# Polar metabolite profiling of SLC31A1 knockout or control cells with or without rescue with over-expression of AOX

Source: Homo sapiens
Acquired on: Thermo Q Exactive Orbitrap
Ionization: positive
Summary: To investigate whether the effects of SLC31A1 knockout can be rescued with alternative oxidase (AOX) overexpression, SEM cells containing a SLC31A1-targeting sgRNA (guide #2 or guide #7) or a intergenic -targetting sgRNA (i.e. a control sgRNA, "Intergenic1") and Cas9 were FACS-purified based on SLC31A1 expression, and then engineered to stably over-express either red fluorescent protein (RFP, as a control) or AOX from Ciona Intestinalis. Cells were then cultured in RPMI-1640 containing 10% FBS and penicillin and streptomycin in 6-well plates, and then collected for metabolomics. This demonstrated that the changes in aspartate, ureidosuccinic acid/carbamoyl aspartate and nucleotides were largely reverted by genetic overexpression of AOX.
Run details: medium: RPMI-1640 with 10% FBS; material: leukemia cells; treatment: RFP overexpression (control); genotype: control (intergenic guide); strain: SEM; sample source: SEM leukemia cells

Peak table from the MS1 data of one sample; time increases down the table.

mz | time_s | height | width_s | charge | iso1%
351.091 | 494 | 3.4e4 | 18 | - | -
130.086 | 494 | 3.4e4 | 14 | - | -
366.138 | 495 | 1.4e5 | 80 | - | -
314.084 | 495 | 1.2e5 | 12 | - | -
322.105 | 495 | 8.3e4 | 11 | - | -
363.031 | 495 | 6.6e4 | 17 | - | -
286.113 | 495 | 6.3e4 | 17 | - | -
277.052 | 495 | 5.6e4 | 11 | - | -
183.076 | 495 | 5.3e4 | 15 | - | -
256.045 | 495 | 3.9e4 | 8 | - | -
581.008 | 495 | 3.9e4 | 8 | - | -
445.977 | 495 | 3.7e4 | 11 | - | -
472.239 | 495 | 3.3e4 | 6 | - | -
247.140 | 497 | 2.0e5 | 17 | - | -
401.068 | 497 | 1.1e5 | 29 | - | -
346.112 | 497 | 6.6e4 | 42 | - | -
308.133 | 497 | 5.5e4 | 21 | - | -
372.091 | 497 | 5.1e4 | 56 | - | -
153.066 | 497 | 4.9e4 | 21 | - | -
449.089 | 497 | 4.6e4 | 18 | - | -
469.095 | 497 | 4.6e4 | 9 | - | -
380.080 | 497 | 4.3e4 | 9 | - | -
344.107 | 497 | 3.3e4 | 8 | - | -
405.099 | 498 | 2.4e5 | 30 | - | -
265.103 | 498 | 2.1e5 | 15 | - | -
201.087 | 498 | 1.7e5 | 20 | - | -
396.112 | 498 | 1.4e5 | 30 | - | -
228.050 | 498 | 7.3e4 | 27 | - | -
371.058 | 498 | 4.1e4 | 8 | - | -
319.063 | 500 | 3.4e5 | 32 | - | -
231.047 | 500 | 2.6e5 | 9 | - | -
294.117 | 500 | 4.2e4 | 8 | - | -
431.057 | 501 | 1.4e5 | 12 | - | -
205.118 | 501 | 7.9e4 | 11 | - | -
187.108 | 501 | 7.3e4 | 8 | - | -
191.103 | 501 | 6.9e4 | 11 | - | -
349.123 | 501 | 3.7e4 | 9 | - | -
274.092 | 503 | 2.3e5 | 23 | - | -
431.078 | 503 | 1.4e5 | 46 | - | -
390.102 | 503 | 1.0e5 | 56 | - | -
595.112 | 503 | 1.0e5 | 26 | - | -
182.033 | 503 | 6.7e4 | 30 | - | -
199.060 | 503 | 6.3e4 | 15 | - | -
250.988 | 503 | 6.0e4 | 33 | - | -
494.150 | 503 | 4.9e4 | 9 | - | -
335.037 | 503 | 4.5e4 | 11 | - | -
215.066 | 504 | 3.5e5 | 12 | - | -
512.160 | 504 | 2.1e5 | 12 | - | -
332.095 | 504 | 1.6e5 | 18 | - | -
197.056 | 504 | 9.2e4 | 14 | - | -
528.156 | 504 | 6.6e4 | 18 | - | -
416.138 | 504 | 6.5e4 | 14 | - | -
449.068 | 504 | 6.0e4 | 23 | - | -
455.121 | 504 | 6.0e4 | 18 | - | -
409.097 | 504 | 5.7e4 | 11 | - | -
343.043 | 504 | 5.5e4 | 10 | - | -
442.118 | 504 | 4.8e4 | 17 | - | -
275.124 | 504 | 4.7e4 | 9 | - | -
294.054 | 504 | 4.3e4 | 20 | - | -
115.050 | 504 | 4.0e4 | 8 | - | -
192.087 | 506 | 3.4e5 | 26 | - | -
107.065 | 506 | 3.3e5 | 12 | - | -
310.113 | 506 | 3.0e5 | 15 | - | -
78.067 | 506 | 2.9e5 | 13 | - | -
196.073 | 506 | 2.4e5 | 23 | - | -
333.059 | 506 | 1.6e5 | 12 | - | -
412.144 | 506 | 9.3e4 | 12 | - | -
530.172 | 506 | 9.1e4 | 11 | - | -
124.073 | 506 | 8.5e4 | 9 | - | -
395.106 | 506 | 7.5e4 | 15 | - | -
430.133 | 506 | 6.7e4 | 13 | - | -
356.098 | 506 | 6.5e4 | 15 | - | -
500.161 | 506 | 4.9e4 | 6 | - | -
310.123 | 506 | 3.7e4 | 8 | - | -
311.108 | 506 | 3.6e4 | 8 | - | -
292.102 | 507 | 2.4e5 | 96 | - | -
460.146 | 507 | 1.3e5 | 7 | - | -
161.092 | 507 | 6.2e4 | 11 | - | -
322.123 | 507 | 6.1e4 | 9 | - | -
363.069 | 509 | 3.2e5 | 10 | - | -
524.161 | 509 | 3.1e5 | 10 | 1 | 20
358.114 | 509 | 2.3e5 | 10 | - | -
132.025 | 509 | 2.1e5 | 10 | - | -
556.148 | 509 | 1.5e5 | 16 | - | -
196.064 | 509 | 1.4e5 | 12 | - | -
211.019 | 509 | 1.2e5 | 15 | - | -
542.172 | 509 | 1.0e5 | 13 | - | -
362.073 | 509 | 9.6e4 | 9 | - | -
288.055 | 509 | 8.8e4 | 15 | - | -
379.043 | 509 | 7.7e4 | 9 | - | -
136.022 | 509 | 5.8e4 | 33 | - | -
496.165 | 509 | 5.3e4 | 7 | - | -
429.141 | 509 | 4.6e4 | 7 | - | -
424.144 | 510 | 1.6e5 | 10 | - | -
394.132 | 510 | 1.6e5 | 16 | - | -
371.040 | 510 | 1.1e5 | 13 | - | -
472.145 | 510 | 9.5e4 | 10 | - | -
385.051 | 510 | 8.6e4 | 9 | - | -
510.145 | 510 | 8.2e4 | 16 | - | -
306.098 | 510 | 7.5e4 | 13 | - | -
